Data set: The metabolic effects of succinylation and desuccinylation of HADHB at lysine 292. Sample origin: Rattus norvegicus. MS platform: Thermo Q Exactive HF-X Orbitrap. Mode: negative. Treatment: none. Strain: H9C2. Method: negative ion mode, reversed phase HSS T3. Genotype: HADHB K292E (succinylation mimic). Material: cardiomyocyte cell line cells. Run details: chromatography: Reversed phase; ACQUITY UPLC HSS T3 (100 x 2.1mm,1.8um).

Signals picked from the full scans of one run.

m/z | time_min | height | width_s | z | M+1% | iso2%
529.942 | 3.65 | 3.6e5 | 8 | - | - | -
434.160 | 3.66 | 1.4e6 | 6 | 1 | 23 | -
183.065 | 3.66 | 6.3e5 | 11 | - | - | -
317.117 | 3.66 | 4.2e5 | 6 | - | - | -
135.044 | 3.67 | 3.9e6 | 10 | 1 | 9 | -
120.045 | 3.67 | 2.7e6 | 5 | 1 | 8 | -
225.007 | 3.67 | 8.9e5 | 6 | - | - | -
412.067 | 3.67 | 4.9e5 | 3 | - | - | -
273.474 | 3.67 | 4.2e5 | 53 | - | - | -
153.029 | 3.69 | 4.9e5 | 9 | - | - | -
181.086 | 3.69 | 4.5e5 | 37 | - | - | -
194.988 | 3.70 | 4.9e5 | 96 | - | - | -
177.091 | 3.70 | 4.3e5 | 51 | - | - | -
529.949 | 3.70 | 4.0e5 | 14 | - | - | -
143.990 | 3.70 | 3.8e5 | 41 | - | - | -
153.868 | 3.70 | 3.4e5 | 27 | - | - | -
136.016 | 3.71 | 2.2e6 | 5 | - | - | -
185.118 | 3.71 | 1.2e6 | 170 | - | - | -
501.180 | 3.71 | 6.4e5 | 4 | - | - | -
215.198 | 3.71 | 3.9e5 | 47 | - | - | -
793.407 | 3.71 | 3.8e5 | 5 | - | - | -
163.039 | 3.72 | 1.3e6 | 17 | - | - | -
192.958 | 3.72 | 8.3e5 | 92 | - | - | -
119.049 | 3.72 | 4.4e5 | 12 | - | - | -
233.977 | 3.72 | 3.7e5 | 26 | - | - | -
445.674 | 3.74 | 9.5e5 | 7 | 2 | 57 | -
136.039 | 3.74 | 7.6e5 | 9 | - | - | -
476.169 | 3.74 | 4.8e5 | 9 | - | - | -
892.350 | 3.74 | 4.8e5 | 7 | - | - | -
127.001 | 3.74 | 4.2e5 | 8 | - | - | -
259.155 | 3.74 | 3.5e5 | 6 | - | - | -
187.006 | 3.75 | 2.0e6 | 8 | - | - | -
83.024 | 3.75 | 2.0e6 | 7 | - | - | -
106.040 | 3.75 | 1.9e6 | 3 | - | - | -
207.011 | 3.75 | 1.8e6 | 10 | - | - | -
140.994 | 3.75 | 4.3e5 | 26 | - | - | -
99.019 | 3.75 | 4.0e5 | 18 | - | - | -
201.024 | 3.76 | 7.5e5 | 27 | - | - | -
141.029 | 3.76 | 3.5e5 | 14 | - | - | -
119.053 | 3.77 | 3.8e5 | 23 | - | - | -
228.069 | 3.77 | 3.7e5 | 8 | - | - | -
228.205 | 3.77 | 3.4e5 | 17 | - | - | -
202.090 | 3.79 | 8.5e5 | 5 | - | - | -
438.134 | 3.79 | 7.5e5 | 8 | - | - | -
548.957 | 3.79 | 3.8e5 | 19 | - | - | -
513.156 | 3.80 | 5.5e5 | 6 | - | - | -
255.009 | 3.81 | 6.6e5 | 5 | - | - | -
155.045 | 3.81 | 5.2e5 | 8 | - | - | -
243.124 | 3.81 | 5.1e5 | 17 | - | - | -
189.033 | 3.81 | 4.5e5 | 6 | - | - | -
181.050 | 3.81 | 4.4e5 | 22 | - | - | -
93.033 | 3.82 | 2.6e6 | 10 | - | - | -
204.066 | 3.84 | 7.6e5 | 5 | - | - | -
217.002 | 3.85 | 3.6e6 | 99 | - | - | -
573.272 | 3.85 | 2.7e6 | 6 | 1 | 32 | 16
211.097 | 3.85 | 9.6e5 | 24 | - | - | -
177.055 | 3.85 | 8.0e5 | 8 | - | - | -
96.976 | 3.85 | 7.4e5 | 38 | - | - | -
176.092 | 3.85 | 5.7e5 | 106 | - | - | -
257.819 | 3.85 | 4.2e5 | 24 | - | - | -
468.093 | 3.85 | 4.2e5 | 8 | - | - | -
309.458 | 3.85 | 3.5e5 | 17 | - | - | -
149.096 | 3.85 | 3.4e5 | 4 | - | - | -
197.081 | 3.86 | 5.7e5 | 20 | - | - | -
299.005 | 3.86 | 5.2e5 | 103 | - | - | -
288.127 | 3.86 | 4.8e5 | 4 | - | - | -
372.063 | 3.86 | 4.3e5 | 9 | - | - | -
338.048 | 3.86 | 3.9e5 | 27 | - | - | -
241.180 | 3.86 | 3.6e5 | 19 | - | - | -
337.235 | 3.86 | 3.5e5 | 14 | - | - | -
239.128 | 3.86 | 3.4e5 | 16 | - | - | -
284.268 | 3.88 | 1.2e6 | 176 | - | - | -
123.044 | 3.88 | 8.5e5 | 7 | - | - | -
229.108 | 3.88 | 3.5e5 | 31 | - | - | -
131.071 | 3.90 | 3.9e6 | 8 | - | - | -
200.128 | 3.90 | 1.8e6 | 5 | - | - | -
193.086 | 3.90 | 5.5e5 | 9 | - | - | -
239.091 | 3.91 | 8.9e5 | 10 | - | - | -
258.171 | 3.91 | 6.7e5 | 5 | - | - | -
175.097 | 3.91 | 3.7e5 | 26 | - | - | -
371.060 | 3.92 | 2.5e6 | 9 | - | - | -
269.249 | 3.92 | 1.0e6 | 173 | - | - | -
241.108 | 3.92 | 9.1e5 | 17 | - | - | -
201.113 | 3.92 | 7.7e5 | 33 | - | - | -
408.123 | 3.92 | 4.0e5 | 8 | - | - | -
405.087 | 3.94 | 1.5e6 | 7 | 1 | 19 | -
217.107 | 3.94 | 7.1e5 | 13 | - | - | -
261.135 | 3.94 | 5.1e5 | 9 | - | - | -
324.092 | 3.94 | 4.1e5 | 15 | - | - | -
231.978 | 3.94 | 3.8e5 | 73 | - | - | -
343.087 | 3.95 | 2.1e6 | 6 | 1 | 15 | 26
365.071 | 3.95 | 8.3e5 | 8 | - | - | -
233.092 | 3.95 | 6.5e5 | 5 | - | - | -
427.071 | 3.95 | 5.6e5 | 7 | - | - | -
494.164 | 3.95 | 5.5e5 | 5 | - | - | -
119.024 | 3.95 | 3.8e5 | 9 | - | - | -
367.067 | 3.95 | 3.4e5 | 7 | - | - | -
101.060 | 3.96 | 4.8e6 | 7 | 1 | 5 | -
83.024 | 3.96 | 3.5e6 | 3 | - | - | -
106.040 | 3.96 | 2.4e6 | 5 | - | - | -
237.076 | 3.96 | 1.2e6 | 8 | - | - | -
389.116 | 3.96 | 1.1e6 | 6 | - | - | -
530.125 | 3.96 | 9.6e5 | 5 | - | - | -
411.006 | 3.96 | 9.1e5 | 8 | - | - | -
294.480 | 3.96 | 8.9e5 | 20 | 2 | 29 | -
121.038 | 3.96 | 5.6e5 | 30 | - | - | -
213.112 | 3.96 | 5.6e5 | 44 | - | - | -
88.261 | 3.96 | 4.4e5 | 9 | - | - | -
435.050 | 3.96 | 4.3e5 | 7 | - | - | -
372.148 | 3.96 | 3.5e5 | 4 | - | - | -
375.030 | 3.98 | 1.3e6 | 8 | - | - | -
473.006 | 3.98 | 8.2e5 | 7 | - | - | -
432.180 | 3.98 | 6.9e5 | 7 | - | - | -
335.108 | 3.98 | 4.8e5 | 6 | - | - | -
413.003 | 3.98 | 4.3e5 | 5 | - | - | -
134.024 | 3.98 | 4.0e5 | 6 | - | - | -
433.113 | 3.98 | 3.4e5 | 5 | - | - | -
297.134 | 3.99 | 3.5e6 | 10 | - | - | -
357.154 | 3.99 | 1.9e6 | 8 | 1 | 22 | -
333.111 | 3.99 | 1.2e6 | 8 | - | - | -
179.070 | 3.99 | 1.2e6 | 6 | - | - | -
144.991 | 3.99 | 6.2e5 | 74 | - | - | -
225.112 | 3.99 | 5.2e5 | 31 | - | - | -
451.024 | 3.99 | 4.4e5 | 8 | - | - | -
225.007 | 3.99 | 4.1e5 | 7 | - | - | -
236.970 | 4.00 | 8.0e5 | 29 | - | - | -
359.125 | 4.00 | 4.7e5 | 5 | - | - | -
313.094 | 4.01 | 1.3e6 | 5 | - | - | -
129.091 | 4.01 | 1.0e6 | 45 | - | - | -
153.091 | 4.01 | 4.5e5 | 8 | - | - | -
376.033 | 4.01 | 3.7e5 | 5 | - | - | -
141.091 | 4.03 | 6.4e5 | 66 | - | - | -
139.039 | 4.04 | 6.7e5 | 10 | - | - | -
356.048 | 4.04 | 5.4e5 | 9 | - | - | -
255.086 | 4.04 | 4.3e5 | 7 | - | - | -
166.016 | 4.04 | 3.6e5 | 20 | - | - | -
880.874 | 4.05 | 2.4e6 | 4 | 2 | 94 | -
189.113 | 4.05 | 1.2e6 | 8 | - | - | -
282.966 | 4.05 | 1.0e6 | 36 | - | - | -
197.118 | 4.05 | 9.2e5 | 169 | - | - | -
298.138 | 4.05 | 7.8e5 | 8 | - | - | -
155.107 | 4.05 | 6.8e5 | 8 | - | - | -
212.927 | 4.05 | 3.4e5 | 14 | - | - | -
158.089 | 4.06 | 1.1e6 | 26 | - | - | -
315.174 | 4.06 | 7.4e5 | 4 | - | - | -
157.013 | 4.06 | 5.0e5 | 6 | - | - | -
160.040 | 4.06 | 5.0e5 | 5 | - | - | -
287.150 | 4.06 | 4.5e5 | 4 | - | - | -
297.001 | 4.08 | 1.8e6 | 7 | - | - | -
549.158 | 4.08 | 6.5e5 | 4 | - | - | -
195.102 | 4.08 | 4.8e5 | 14 | - | - | -
238.992 | 4.09 | 7.5e5 | 4 | - | - | -
558.986 | 4.10 | 4.5e6 | 4 | 1 | 20 | -
292.960 | 4.10 | 3.9e6 | 7 | - | - | -
314.967 | 4.10 | 3.7e6 | 7 | - | - | -
248.979 | 4.10 | 3.6e6 | 6 | - | - | -
300.971 | 4.10 | 2.9e6 | 5 | - | - | -
354.957 | 4.10 | 2.6e6 | 5 | - | - | -
90.033 | 4.10 | 2.0e6 | 4 | - | - | -
294.956 | 4.10 | 2.0e6 | 6 | - | - | -
492.988 | 4.10 | 1.9e6 | 4 | - | - | -
250.996 | 4.10 | 1.7e6 | 6 | - | - | -
249.987 | 4.10 | 1.7e6 | 5 | - | - | -
360.992 | 4.10 | 1.6e6 | 5 | - | - | -
580.966 | 4.10 | 1.5e6 | 3 | - | - | -
341.985 | 4.10 | 1.4e6 | 5 | - | - | -
316.962 | 4.10 | 1.1e6 | 6 | - | - | -
113.059 | 4.10 | 1.0e6 | 53 | - | - | -
219.023 | 4.10 | 1.0e6 | 4 | - | - | -
122.006 | 4.10 | 6.7e5 | 3 | - | - | -
271.940 | 4.10 | 6.5e5 | 6 | - | - | -
97.065 | 4.10 | 6.4e5 | 8 | - | - | -
236.975 | 4.10 | 6.3e5 | 3 | - | - | -
378.963 | 4.10 | 6.1e5 | 3 | - | - | -
143.034 | 4.11 | 1.5e6 | 292 | - | - | -
201.017 | 4.13 | 4.4e6 | 7 | - | - | -
239.059 | 4.13 | 2.7e6 | 5 | - | - | -
203.014 | 4.13 | 2.0e6 | 4 | - | - | -
199.169 | 4.13 | 1.7e6 | 224 | - | - | -
223.028 | 4.13 | 1.2e6 | 5 | - | - | -
250.144 | 4.13 | 1.2e6 | 11 | - | - | -
193.050 | 4.13 | 9.8e5 | 7 | - | - | -
209.079 | 4.14 | 2.9e6 | 5 | - | - | -
242.039 | 4.14 | 2.8e6 | 4 | - | - | -
377.970 | 4.14 | 9.3e5 | 7 | - | - | -
331.133 | 4.15 | 4.0e6 | 6 | - | - | -
428.040 | 4.15 | 1.6e6 | 4 | - | - | -
384.049 | 4.16 | 3.5e6 | 5 | - | - | -
125.096 | 4.16 | 3.1e6 | 8 | - | - | -
224.037 | 4.18 | 2.3e6 | 9 | - | - | -
291.085 | 4.18 | 1.8e6 | 4 | - | - | -
82.070 | 4.19 | 4.3e6 | 5 | - | - | -
351.097 | 4.19 | 2.4e6 | 4 | - | - | -
357.114 | 4.19 | 1.4e6 | 4 | - | - | -
125.689 | 4.20 | 4.6e6 | 6 | - | - | -
126.431 | 4.20 | 4.5e6 | 4 | - | - | -
274.104 | 4.20 | 4.2e6 | 5 | - | - | -
186.016 | 4.20 | 3.0e6 | 8 | - | - | -
144.044 | 4.20 | 2.9e6 | 4 | - | - | -
486.138 | 4.20 | 2.6e6 | 3 | - | - | -
